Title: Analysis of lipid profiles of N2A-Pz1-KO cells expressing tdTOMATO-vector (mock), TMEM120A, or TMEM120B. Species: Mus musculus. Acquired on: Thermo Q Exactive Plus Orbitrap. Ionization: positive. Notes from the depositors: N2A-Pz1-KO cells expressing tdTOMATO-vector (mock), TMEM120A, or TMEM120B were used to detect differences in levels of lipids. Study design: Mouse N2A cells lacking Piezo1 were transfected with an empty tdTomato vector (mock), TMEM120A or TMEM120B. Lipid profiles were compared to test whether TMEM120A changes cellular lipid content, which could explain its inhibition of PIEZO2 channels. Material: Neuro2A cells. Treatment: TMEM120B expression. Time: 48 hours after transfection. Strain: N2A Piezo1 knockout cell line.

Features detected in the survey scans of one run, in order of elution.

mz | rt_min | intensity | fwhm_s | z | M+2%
364.3413 | 9.73 | 8.6e4 | 7 | - | -
1023.6367 | 9.74 | 6.8e5 | 15 | 1 | -
983.6080 | 9.74 | 5.8e5 | 8 | 1 | 20
716.5502 | 9.74 | 3.7e5 | 18 | 1 | 15
567.4123 | 9.74 | 2.4e5 | 9 | 1 | -
453.4406 | 9.74 | 1.9e5 | 11 | 1 | -
641.4206 | 9.74 | 1.1e5 | 6 | - | -
486.3447 | 9.74 | 1.1e5 | 9 | - | -
394.2944 | 9.74 | 9.5e4 | 7 | - | -
1009.6236 | 9.74 | 1.8e5 | 15 | 1 | -
320.3152 | 9.74 | 1.6e5 | 12 | - | -
508.3030 | 9.74 | 1.3e5 | 5 | - | -
364.1745 | 9.74 | 9.8e4 | 13 | - | -
580.5399 | 9.74 | 9.6e4 | 7 | - | -
648.4217 | 9.74 | 9.1e4 | 13 | - | -
693.4517 | 9.74 | 8.8e4 | 6 | - | -
596.3702 | 9.74 | 8.6e4 | 21 | - | -
578.2756 | 9.74 | 8.2e4 | 5 | - | -
304.2839 | 9.74 | 8.2e4 | 7 | - | -
1008.6983 | 9.74 | 8.1e4 | 15 | 1 | -
334.3307 | 9.74 | 8.0e4 | 17 | - | -
581.4280 | 9.75 | 2.8e5 | 20 | - | -
578.3443 | 9.75 | 1.3e5 | 17 | 1 | -
337.1555 | 9.75 | 1.2e5 | 11 | 1 | -
566.3807 | 9.75 | 8.1e4 | 13 | - | -
462.2968 | 9.76 | 3.2e5 | 10 | - | -
1003.5720 | 9.76 | 1.9e5 | 10 | - | -
360.2314 | 9.76 | 1.2e5 | 11 | - | -
771.4831 | 9.76 | 9.3e4 | 22 | - | -
981.5899 | 9.77 | 5.1e5 | 10 | - | -
518.2635 | 9.77 | 1.8e5 | 13 | - | -
692.4482 | 9.77 | 1.6e5 | 10 | - | -
640.4173 | 9.77 | 1.4e5 | 10 | - | -
443.3334 | 9.77 | 1.1e5 | 13 | - | -
574.3765 | 9.77 | 9.8e4 | 12 | - | -
509.3329 | 9.77 | 9.6e4 | 21 | - | -
534.2268 | 9.77 | 9.5e4 | 13 | - | -
714.4304 | 9.77 | 8.2e4 | 7 | - | -
704.4461 | 9.77 | 8.1e4 | 15 | - | -
652.4438 | 9.77 | 7.9e4 | 11 | - | -
587.3546 | 9.78 | 3.4e5 | 12 | 1 | -
550.3754 | 9.78 | 1.4e5 | 31 | - | -
982.0914 | 9.78 | 8.9e4 | 7 | - | -
711.5036 | 9.78 | 8.0e4 | 9 | - | -
594.3519 | 9.80 | 2.3e5 | 12 | 1 | -
1003.7063 | 9.80 | 2.1e5 | 4 | 1 | -
961.6596 | 9.80 | 1.5e5 | 7 | 1 | -
346.2582 | 9.80 | 7.9e5 | 24 | - | -
549.3736 | 9.80 | 7.1e5 | 23 | - | -
672.5242 | 9.80 | 4.9e5 | 17 | 1 | -
982.5933 | 9.80 | 2.4e5 | 12 | - | -
672.4199 | 9.80 | 1.0e5 | 15 | 1 | -
308.2577 | 9.81 | 1.9e5 | 10 | - | -
689.4906 | 9.81 | 1.2e5 | 6 | 2 | -
379.2373 | 9.81 | 9.8e4 | 10 | - | -
651.4412 | 9.82 | 3.6e5 | 14 | - | -
983.6409 | 9.82 | 1.6e5 | 7 | 1 | -
662.4381 | 9.82 | 1.5e5 | 13 | 1 | -
667.4776 | 9.82 | 1.3e5 | 8 | 2 | -
439.2813 | 9.82 | 1.1e5 | 16 | - | -
463.3004 | 9.82 | 1.1e5 | 8 | - | -
347.2615 | 9.83 | 1.8e5 | 24 | - | -
520.3159 | 9.83 | 1.4e5 | 10 | 1 | -
456.3076 | 9.83 | 1.0e5 | 18 | 1 | -
417.3314 | 9.83 | 9.0e4 | 4 | - | -
554.3231 | 9.84 | 6.3e5 | 18 | 1 | -
421.2705 | 9.84 | 2.4e5 | 15 | - | -
532.3371 | 9.84 | 1.6e5 | 7 | 1 | -
573.5363 | 9.84 | 1.2e5 | 8 | 1 | -
351.2135 | 9.85 | 1.5e5 | 21 | - | -
654.4329 | 9.86 | 4.6e5 | 11 | - | -
645.4646 | 9.86 | 1.3e5 | 7 | 2 | -
429.3761 | 9.87 | 3.7e5 | 10 | - | -
694.4643 | 9.87 | 2.7e5 | 13 | 1 | -
629.5018 | 9.87 | 2.0e5 | 17 | - | -
311.2577 | 9.87 | 1.5e5 | 15 | 1 | -
512.3339 | 9.88 | 1.8e5 | 14 | - | -
676.4149 | 9.88 | 1.1e5 | 9 | 1 | -
324.2891 | 9.88 | 9.9e4 | 10 | 1 | -
628.4982 | 9.89 | 6.0e5 | 17 | - | -
655.4363 | 9.90 | 1.8e5 | 9 | - | -
373.3094 | 9.90 | 9.2e4 | 24 | - | -
330.2713 | 9.90 | 8.4e4 | 12 | - | -
385.2917 | 9.91 | 4.5e5 | 11 | 1 | -
438.2973 | 9.91 | 4.3e5 | 11 | 1 | -
332.3152 | 9.91 | 2.9e5 | 10 | - | -
363.3098 | 9.91 | 2.1e5 | 10 | 1 | -
395.3554 | 9.91 | 1.4e5 | 15 | - | -
377.3255 | 9.91 | 1.3e5 | 13 | - | -
464.4304 | 9.91 | 1.2e5 | 13 | 1 | -
374.3622 | 9.92 | 4.2e5 | 13 | - | -
380.3364 | 9.92 | 2.4e5 | 11 | 1 | -
623.4518 | 9.92 | 1.4e5 | 10 | 2 | -
358.3098 | 9.92 | 8.8e4 | 9 | - | -
552.3052 | 9.93 | 5.9e5 | 12 | 1 | 6
985.6237 | 9.93 | 1.2e5 | 10 | - | -
394.3520 | 9.93 | 5.5e5 | 17 | - | -
310.2427 | 9.93 | 1.7e5 | 10 | - | -
554.1750 | 9.93 | 1.3e5 | 11 | - | -
352.2533 | 9.94 | 9.6e4 | 13 | - | -
